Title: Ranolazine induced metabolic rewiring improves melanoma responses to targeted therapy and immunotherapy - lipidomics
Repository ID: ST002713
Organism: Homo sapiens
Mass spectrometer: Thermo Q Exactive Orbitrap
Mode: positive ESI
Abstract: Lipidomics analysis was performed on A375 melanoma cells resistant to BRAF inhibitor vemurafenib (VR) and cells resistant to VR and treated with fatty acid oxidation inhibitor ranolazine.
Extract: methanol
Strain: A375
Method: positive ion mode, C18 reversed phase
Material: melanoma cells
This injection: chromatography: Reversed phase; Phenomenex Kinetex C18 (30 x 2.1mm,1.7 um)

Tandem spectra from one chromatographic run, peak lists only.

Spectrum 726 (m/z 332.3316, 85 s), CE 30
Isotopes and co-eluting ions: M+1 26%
strong (>30%): 332.3308 240.2686
medium (5-30%): 91.0548 119.0858 92.1018 242.1828 58.0659

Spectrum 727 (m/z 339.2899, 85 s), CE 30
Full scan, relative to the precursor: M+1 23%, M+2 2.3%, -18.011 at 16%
strong (>30%): 92.1039 69.0708 339.2889 175.8418 95.0863 109.1016 195.8908 104.1023 60.0194

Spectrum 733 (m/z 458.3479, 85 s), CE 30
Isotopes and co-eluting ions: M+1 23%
strong (>30%): 92.1061 88.1129 92.1011 69.7422 131.7317 59.1798

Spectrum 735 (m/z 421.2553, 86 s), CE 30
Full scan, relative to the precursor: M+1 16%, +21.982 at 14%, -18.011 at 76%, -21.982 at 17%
strong (>30%): 59.0612 334.6833 230.9144 175.0832
medium (5-30%): 99.8710 87.1124

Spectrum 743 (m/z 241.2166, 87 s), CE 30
strong (>30%): 98.9761 116.9865
medium (5-30%): 92.1029 158.0122 140.0017 71.0501 159.9845

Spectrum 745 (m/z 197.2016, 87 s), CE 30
strong (>30%): 197.2014
medium (5-30%): 92.1058 109.1020 92.1008 95.0861 137.0963 100.1128 103.9034 149.9414 121.1021 63.0452 66.9449

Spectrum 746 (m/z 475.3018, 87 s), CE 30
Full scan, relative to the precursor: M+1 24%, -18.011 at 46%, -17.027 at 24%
strong (>30%): 59.0614
medium (5-30%): 111.9867 282.9886 56.0860 230.7387

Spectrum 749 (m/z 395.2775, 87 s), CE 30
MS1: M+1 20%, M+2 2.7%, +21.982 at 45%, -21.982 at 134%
strong (>30%): 395.2763
medium (5-30%): 217.1581 69.9990 63.9443

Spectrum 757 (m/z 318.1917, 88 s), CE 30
strong (>30%): 235.1462 310.2450 246.7868 194.8652 78.0142 108.0300

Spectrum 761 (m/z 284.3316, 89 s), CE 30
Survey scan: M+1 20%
strong (>30%): 284.3308
medium (5-30%): 163.6185
weak (<5%): 264.3378 276.7546 181.6097 109.1005 58.4060 57.3538 63.4071 75.8294 72.2693

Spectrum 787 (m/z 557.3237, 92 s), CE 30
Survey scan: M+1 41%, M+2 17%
strong (>30%): 59.0613
medium (5-30%): 92.1010 194.9378 68.0859

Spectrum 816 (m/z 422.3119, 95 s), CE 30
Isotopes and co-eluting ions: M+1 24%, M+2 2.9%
strong (>30%): 83.0862 95.0861 285.2062 109.1020 67.0552 92.1004 229.1439 299.2217 92.1055 97.1020 136.8400 81.0706 69.0705 55.0551

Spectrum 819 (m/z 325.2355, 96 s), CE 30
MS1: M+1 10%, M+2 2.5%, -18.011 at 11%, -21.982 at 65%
strong (>30%): 325.2346 92.1048
medium (5-30%): 303.1440 111.0446 51.9124

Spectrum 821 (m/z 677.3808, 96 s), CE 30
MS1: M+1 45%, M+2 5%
strong (>30%): 59.0613 92.1025 148.9506
medium (5-30%): 482.0758 158.9244 358.8891 95.1108

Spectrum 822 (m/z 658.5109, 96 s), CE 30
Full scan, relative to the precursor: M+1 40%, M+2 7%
strong (>30%): 465.5131 89.0605 351.9754 92.1039 100.9366 288.3079 460.8982 106.1196 59.0614

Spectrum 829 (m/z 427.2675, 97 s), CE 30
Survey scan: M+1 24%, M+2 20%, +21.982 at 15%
strong (>30%): 59.0613 169.0474 92.1006 92.1055 156.0395 97.0266 309.8447 329.7847 172.9663 290.0107
medium (5-30%): 50.9612

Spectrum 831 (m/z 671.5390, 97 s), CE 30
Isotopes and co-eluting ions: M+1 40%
strong (>30%): 59.0613
medium (5-30%): 92.1008 199.8662 71.1011 208.7547 150.1382 75.9779

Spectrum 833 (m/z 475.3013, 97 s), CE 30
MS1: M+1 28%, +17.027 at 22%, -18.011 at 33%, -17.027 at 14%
strong (>30%): 59.0613 307.1082
medium (5-30%): 92.1014 363.1714 344.1828 315.7324 58.0509

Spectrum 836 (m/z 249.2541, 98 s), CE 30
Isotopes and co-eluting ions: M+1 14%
strong (>30%): 132.1385 118.1231
weak (<5%): 86.0971 65.9389

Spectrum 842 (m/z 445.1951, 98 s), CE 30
strong (>30%): 59.0613 142.9483
medium (5-30%): 92.1010 348.3397 376.0774 92.1057 332.7990 364.3409 88.8656 86.0785 75.9812 61.0435

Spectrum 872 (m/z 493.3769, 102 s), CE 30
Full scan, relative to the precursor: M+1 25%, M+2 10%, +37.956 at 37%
strong (>30%): 184.0733 59.0612
medium (5-30%): 188.9688 483.0130 226.9834 285.7827 88.9659

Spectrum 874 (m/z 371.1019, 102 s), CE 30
strong (>30%): 73.0476 285.0091 92.1052 59.0613 268.2635 91.0581 95.0865 355.0712 299.0613 129.0548 61.0791 197.1563

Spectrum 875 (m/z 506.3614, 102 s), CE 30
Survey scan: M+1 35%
strong (>30%): 506.3589 92.1034 104.1075 86.0972 317.3879 59.0613

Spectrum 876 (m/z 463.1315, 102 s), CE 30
strong (>30%): 59.0612 92.1040
medium (5-30%): 417.4856 404.1407 207.2638 145.0082 73.9234 134.1754 59.0584

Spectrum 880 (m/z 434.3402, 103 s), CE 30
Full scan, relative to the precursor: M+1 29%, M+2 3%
strong (>30%): 434.3391 125.0001 86.0969 184.0738 92.1048
medium (5-30%): 59.0612 323.8099 188.0974 341.6523 92.1000 275.3460 192.8731

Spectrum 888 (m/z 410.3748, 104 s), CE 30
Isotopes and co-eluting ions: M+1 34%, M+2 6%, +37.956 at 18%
strong (>30%): 59.0613 92.1040
medium (5-30%): 304.2448 242.2847 294.0205 142.8873 55.9065 51.0160

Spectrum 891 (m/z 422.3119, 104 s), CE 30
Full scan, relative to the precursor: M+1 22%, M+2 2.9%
strong (>30%): 95.0862 69.0709 109.1017 83.0862 67.0551 97.1019 59.0613 97.0658 169.8032 135.1181 136.0264

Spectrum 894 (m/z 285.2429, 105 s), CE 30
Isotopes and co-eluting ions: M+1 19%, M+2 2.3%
strong (>30%): 285.2420 71.0865 57.0708 95.0861 109.1014
medium (5-30%): 57.0344 85.1018 81.0706 69.0707 97.1018 83.0863 67.0549 92.1022 100.8735

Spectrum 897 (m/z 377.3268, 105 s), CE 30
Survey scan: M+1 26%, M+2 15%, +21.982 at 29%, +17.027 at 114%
strong (>30%): 59.0614 89.0603 133.0860
medium (5-30%): 136.3055 146.3167 109.2631 56.7874 88.5139 52.5388

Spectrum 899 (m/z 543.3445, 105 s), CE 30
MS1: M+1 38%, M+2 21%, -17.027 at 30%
strong (>30%): 59.0613
medium (5-30%): 92.1035 541.7394
weak (<5%): 217.2254 326.0005 154.0718 127.0005 81.9373

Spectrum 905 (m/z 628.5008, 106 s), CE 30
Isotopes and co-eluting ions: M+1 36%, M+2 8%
strong (>30%): 89.0605 92.1034 59.0614 133.0857

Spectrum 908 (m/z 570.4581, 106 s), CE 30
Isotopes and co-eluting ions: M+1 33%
strong (>30%): 89.0602 92.1020 133.0868 59.0610 335.6826 429.9142 398.7415 153.0737

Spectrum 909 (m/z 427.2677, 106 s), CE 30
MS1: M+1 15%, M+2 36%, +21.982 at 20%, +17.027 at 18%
strong (>30%): 59.0613 156.0396 269.1248 110.8505 92.1047 194.8588 76.0188

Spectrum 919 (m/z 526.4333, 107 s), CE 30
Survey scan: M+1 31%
strong (>30%): 89.0602 88.1126 276.8000 92.1012 104.1071 288.7798
medium (5-30%): 87.8911 92.0323

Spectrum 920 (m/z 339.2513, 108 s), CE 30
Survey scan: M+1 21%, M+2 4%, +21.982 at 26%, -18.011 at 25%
strong (>30%): 92.1021 73.8755 100.1021 54.0579

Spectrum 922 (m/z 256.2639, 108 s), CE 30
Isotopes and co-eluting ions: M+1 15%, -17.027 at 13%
strong (>30%): 256.2633
medium (5-30%): 215.1202 100.1148 98.0590

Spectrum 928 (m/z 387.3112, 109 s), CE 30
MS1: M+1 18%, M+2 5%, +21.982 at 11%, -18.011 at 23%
strong (>30%): 57.0344 59.0612 75.0448 92.1044 85.1019 95.0862 57.0708 71.0862 59.0659 172.8224

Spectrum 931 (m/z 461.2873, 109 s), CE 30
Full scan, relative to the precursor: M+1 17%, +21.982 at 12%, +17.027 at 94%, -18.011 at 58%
strong (>30%): 59.0614
medium (5-30%): 147.5937 265.1942 259.3399 75.0531 54.4898

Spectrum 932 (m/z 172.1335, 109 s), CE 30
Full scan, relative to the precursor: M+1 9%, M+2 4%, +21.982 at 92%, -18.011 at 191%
strong (>30%): 154.1227 172.1325 112.0762
medium (5-30%): 58.0660 130.0862 92.1058 92.1007 72.0817 84.0813 154.9280 69.0708 119.0962 123.0279 50.9954

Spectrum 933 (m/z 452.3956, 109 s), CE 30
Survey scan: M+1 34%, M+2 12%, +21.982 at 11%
strong (>30%): 89.0602 280.3005 133.0862 282.9906
medium (5-30%): 66.9028

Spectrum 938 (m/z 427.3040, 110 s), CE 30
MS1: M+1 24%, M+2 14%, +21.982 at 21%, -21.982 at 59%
strong (>30%): 427.3054 324.3255 92.1013
medium (5-30%): 59.0612 245.2511

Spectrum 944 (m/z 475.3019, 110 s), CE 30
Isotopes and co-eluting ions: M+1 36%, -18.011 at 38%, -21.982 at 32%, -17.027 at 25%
strong (>30%): 59.0613
medium (5-30%): 282.9681 301.8187 97.9160 141.9404

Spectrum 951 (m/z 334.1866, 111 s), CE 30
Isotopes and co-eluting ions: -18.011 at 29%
strong (>30%): 92.1017 205.6540 238.4110 99.3832 102.9100 188.5163 270.8989 51.6461 62.7081 53.7509

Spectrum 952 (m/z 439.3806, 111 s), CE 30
strong (>30%): 59.0613 92.1054 103.0355 185.1282
medium (5-30%): 95.8773

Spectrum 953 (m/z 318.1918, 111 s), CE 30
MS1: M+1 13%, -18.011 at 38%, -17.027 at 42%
strong (>30%): 108.5983 58.1324 71.7615 176.2691 238.1804 67.2960 69.0420 62.0289

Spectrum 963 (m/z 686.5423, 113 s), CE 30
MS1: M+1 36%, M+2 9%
strong (>30%): 432.8303 92.1037 293.7948 84.9994 83.0643 91.9369

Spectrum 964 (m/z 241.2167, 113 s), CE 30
strong (>30%): 98.9762 92.1053 116.9864
medium (5-30%): 92.1003 134.9969 170.1071 69.0708

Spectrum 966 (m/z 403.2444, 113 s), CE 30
strong (>30%): 59.0614
medium (5-30%): 89.2218 163.3056 169.4049 65.3015 60.1928 77.3666 50.1908 54.7293 76.4743 73.3147 71.7650 66.5003 63.3262

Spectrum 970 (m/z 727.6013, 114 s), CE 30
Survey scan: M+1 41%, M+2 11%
strong (>30%): 59.0613
weak (<5%): 92.1038 461.8051 219.9588

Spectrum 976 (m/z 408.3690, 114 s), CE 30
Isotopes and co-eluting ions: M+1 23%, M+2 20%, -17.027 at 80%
strong (>30%): 89.0604 92.1047 133.0865 71.0866
medium (5-30%): 323.6563 327.3343 179.0539 92.1000 81.1086

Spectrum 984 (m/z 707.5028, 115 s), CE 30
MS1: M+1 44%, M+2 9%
strong (>30%): 59.0611 430.9789 209.9104 391.0963 54.9187

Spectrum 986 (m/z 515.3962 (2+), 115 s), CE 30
strong (>30%): 350.2575 231.1430
medium (5-30%): 387.2407 350.7595 112.0283 313.2064 223.0488 92.1046 95.0862
weak (<5%): 295.1959 231.3503 313.2720 170.8250 131.0020

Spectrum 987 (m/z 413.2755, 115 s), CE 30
strong (>30%): 353.2670 175.0448 59.0614
medium (5-30%): 101.0410 157.0670 92.1050 69.9135 214.7598 260.7958 58.9904

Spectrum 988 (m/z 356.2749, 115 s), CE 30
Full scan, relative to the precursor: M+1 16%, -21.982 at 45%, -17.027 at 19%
strong (>30%): 356.2758 313.0781 247.3757 117.5509 240.3095 71.5182 298.7330 107.4383 161.5878
medium (5-30%): 70.3032 56.3601 58.3701 54.2011

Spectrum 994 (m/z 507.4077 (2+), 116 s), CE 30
strong (>30%): 371.2644 342.2694 92.1037 223.1545
medium (5-30%): 146.7789 414.1620 85.1019 71.0865

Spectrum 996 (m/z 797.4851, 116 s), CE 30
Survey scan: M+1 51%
strong (>30%): 467.2073
medium (5-30%): 92.1012 59.0613 289.8977 296.8367 92.1059

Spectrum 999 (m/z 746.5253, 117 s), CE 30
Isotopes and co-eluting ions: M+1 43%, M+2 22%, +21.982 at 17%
strong (>30%): 178.0198 59.0613 416.2495
medium (5-30%): 403.8162 592.0786 657.3754

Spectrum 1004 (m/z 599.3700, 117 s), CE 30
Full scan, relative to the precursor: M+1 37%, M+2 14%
strong (>30%): 59.0613
medium (5-30%): 92.1017 546.1055 263.9657 562.1326 114.0084 246.1055 122.0628

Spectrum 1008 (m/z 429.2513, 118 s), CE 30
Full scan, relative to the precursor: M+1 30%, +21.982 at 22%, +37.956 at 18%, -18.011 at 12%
strong (>30%): 59.0613 313.2048
medium (5-30%): 331.2145 295.1950

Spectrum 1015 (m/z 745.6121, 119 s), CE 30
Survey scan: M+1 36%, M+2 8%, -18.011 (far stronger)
strong (>30%): 59.0614 92.1006
medium (5-30%): 531.5760 138.0777 163.8129

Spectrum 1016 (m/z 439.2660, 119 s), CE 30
strong (>30%): 59.0614
medium (5-30%): 92.1007 107.9673 92.1062 176.2116

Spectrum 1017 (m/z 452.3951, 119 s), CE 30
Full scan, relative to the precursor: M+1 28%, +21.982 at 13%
strong (>30%): 89.0604
medium (5-30%): 317.8154 250.5472 95.9532 104.7575 93.6457 51.7581 68.1805

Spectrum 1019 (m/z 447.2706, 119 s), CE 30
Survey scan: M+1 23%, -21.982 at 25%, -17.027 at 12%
strong (>30%): 59.0613
medium (5-30%): 168.3095 341.0923 133.5699 65.4379 63.4655 65.0242

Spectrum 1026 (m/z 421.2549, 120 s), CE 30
strong (>30%): 59.0613
medium (5-30%): 92.1023 116.9433 114.1444

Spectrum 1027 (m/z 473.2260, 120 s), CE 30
strong (>30%): 59.0614 142.9482 175.0454
medium (5-30%): 413.2737 79.0153 124.9373 253.9885

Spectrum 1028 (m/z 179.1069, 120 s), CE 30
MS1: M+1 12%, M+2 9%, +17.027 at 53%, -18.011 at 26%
strong (>30%): 137.0964 179.1059 161.0963 133.1013 121.1016
medium (5-30%): 95.0864 109.0647 109.1020 161.1329 91.0544 136.0886 135.9669 111.1300 107.8885

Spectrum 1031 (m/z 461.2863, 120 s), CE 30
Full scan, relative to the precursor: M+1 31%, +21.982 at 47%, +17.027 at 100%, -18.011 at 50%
strong (>30%): 59.0613
medium (5-30%): 92.1040 354.2739 361.8937 358.3586 233.9193 105.8918 50.0267

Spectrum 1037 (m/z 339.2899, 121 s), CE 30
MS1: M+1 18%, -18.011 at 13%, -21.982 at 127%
strong (>30%): 83.0863 92.1038 69.0706 95.0860 339.2886 81.0706 71.0864 127.8435 109.1009 178.2321 268.0332 132.9736 123.9021 129.8351

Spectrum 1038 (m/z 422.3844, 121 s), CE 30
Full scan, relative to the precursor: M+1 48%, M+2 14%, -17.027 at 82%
strong (>30%): 89.0605 195.1224 92.1016 133.0862 71.0864 214.7979 96.9061 160.1319 86.0027 212.0403
medium (5-30%): 161.0952 147.9211 316.8099 301.7031

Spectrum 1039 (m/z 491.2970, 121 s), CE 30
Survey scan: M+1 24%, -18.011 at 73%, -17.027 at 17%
strong (>30%): 59.0613
medium (5-30%): 92.1027 315.1367 139.9489 99.1216 63.9641

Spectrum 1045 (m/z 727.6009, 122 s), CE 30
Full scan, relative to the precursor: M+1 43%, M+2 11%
strong (>30%): 59.0613
weak (<5%): 92.1052 92.0997

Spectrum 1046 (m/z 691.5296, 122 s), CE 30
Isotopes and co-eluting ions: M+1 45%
strong (>30%): 691.5300
medium (5-30%): 453.3031
weak (<5%): 379.2643 59.0612 425.5193 209.0246 618.2141 148.8422 300.8960 311.8779

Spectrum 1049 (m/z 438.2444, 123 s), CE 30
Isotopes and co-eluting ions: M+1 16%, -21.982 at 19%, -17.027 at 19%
strong (>30%): 107.9675 92.1052 92.0997
medium (5-30%): 335.8608 276.8128 322.6876 92.9278 129.1434 417.9607 53.0218 111.0512 125.1557 59.0615

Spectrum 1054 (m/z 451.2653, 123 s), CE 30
strong (>30%): 59.0613
medium (5-30%): 156.6181 406.3747 85.7544 89.7996 105.9146 50.1521 51.6900 50.3136

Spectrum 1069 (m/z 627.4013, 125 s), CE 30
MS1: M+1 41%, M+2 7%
strong (>30%): 59.0613
medium (5-30%): 92.1024 316.5042 216.6599 66.3480 139.6545 79.4386 106.7110 74.3559 53.7324
weak (<5%): 62.2053

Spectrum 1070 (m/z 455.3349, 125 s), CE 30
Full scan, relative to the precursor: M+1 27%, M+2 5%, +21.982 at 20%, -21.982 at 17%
strong (>30%): 455.3346 59.0613
medium (5-30%): 127.1652 335.8594 54.9349

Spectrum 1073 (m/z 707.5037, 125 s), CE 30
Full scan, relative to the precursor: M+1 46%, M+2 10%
strong (>30%): 92.1037 59.0613 459.2862 227.8311

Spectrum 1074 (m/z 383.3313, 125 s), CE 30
strong (>30%): 383.3303
medium (5-30%): 92.1012 59.0614 266.9702 109.1016 133.8447 165.8102 102.0359 81.0707 88.8990

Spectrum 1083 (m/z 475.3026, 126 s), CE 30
strong (>30%): 59.0614
medium (5-30%): 92.1038 227.9595 204.8194 142.9486 61.0619 105.9655 209.0321 51.0305 61.9792

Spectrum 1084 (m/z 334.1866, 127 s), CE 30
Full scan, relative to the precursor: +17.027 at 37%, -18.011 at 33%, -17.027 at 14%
strong (>30%): 97.0657 115.4369 253.4728 52.1124 68.2142 58.2591

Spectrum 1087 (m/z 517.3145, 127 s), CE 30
strong (>30%): 59.0613
medium (5-30%): 339.0869 64.9957 66.8675 88.2075 61.7418

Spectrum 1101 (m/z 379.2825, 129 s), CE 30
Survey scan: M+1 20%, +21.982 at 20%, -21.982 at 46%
strong (>30%): 379.2809 59.0613 92.1034 296.8351 324.8196 216.9697 268.0254

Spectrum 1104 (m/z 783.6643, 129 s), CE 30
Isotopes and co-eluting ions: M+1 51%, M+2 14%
strong (>30%): 59.0613
medium (5-30%): 92.1014
weak (<5%): 92.1065 384.3250 655.1720 299.8721 78.0481

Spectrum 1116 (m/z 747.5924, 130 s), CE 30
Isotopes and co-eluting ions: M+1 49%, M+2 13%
strong (>30%): 747.5927
medium (5-30%): 83.0662
weak (<5%): 470.3485 460.2580 396.0343 254.1668 90.9515 122.8678 115.1431 92.1060 54.0286

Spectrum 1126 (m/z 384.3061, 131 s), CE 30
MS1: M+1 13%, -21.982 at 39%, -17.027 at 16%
strong (>30%): 384.3041 92.1054 92.1007 108.1090

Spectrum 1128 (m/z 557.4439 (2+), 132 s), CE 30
strong (>30%): 378.7936 378.2916 92.1059 92.1000
medium (5-30%): 861.4916 112.0286 245.6598 341.2386 390.1539 299.9601 514.6484 638.9747 166.0562 330.4457

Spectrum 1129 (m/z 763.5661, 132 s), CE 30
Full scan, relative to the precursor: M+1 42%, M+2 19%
strong (>30%): 92.1054 92.1005 455.1888 473.3430

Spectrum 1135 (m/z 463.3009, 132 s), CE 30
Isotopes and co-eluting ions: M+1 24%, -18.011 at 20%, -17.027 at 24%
strong (>30%): 59.0613 104.9929
medium (5-30%): 381.3017 372.7332 62.0324

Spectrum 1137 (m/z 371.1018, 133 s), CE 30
strong (>30%): 73.0476 91.0580 268.2639 285.0092 129.0552 111.0444 260.7719 92.1015 59.0612
medium (5-30%): 120.0011 65.0726

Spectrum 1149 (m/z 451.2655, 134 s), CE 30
strong (>30%): 59.0613
medium (5-30%): 92.1053 150.8522 222.9178 92.1006 279.8108 286.7797 74.0431

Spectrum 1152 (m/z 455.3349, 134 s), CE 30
strong (>30%): 59.0613 455.3359
medium (5-30%): 199.1428 71.9539 240.8834 64.0321
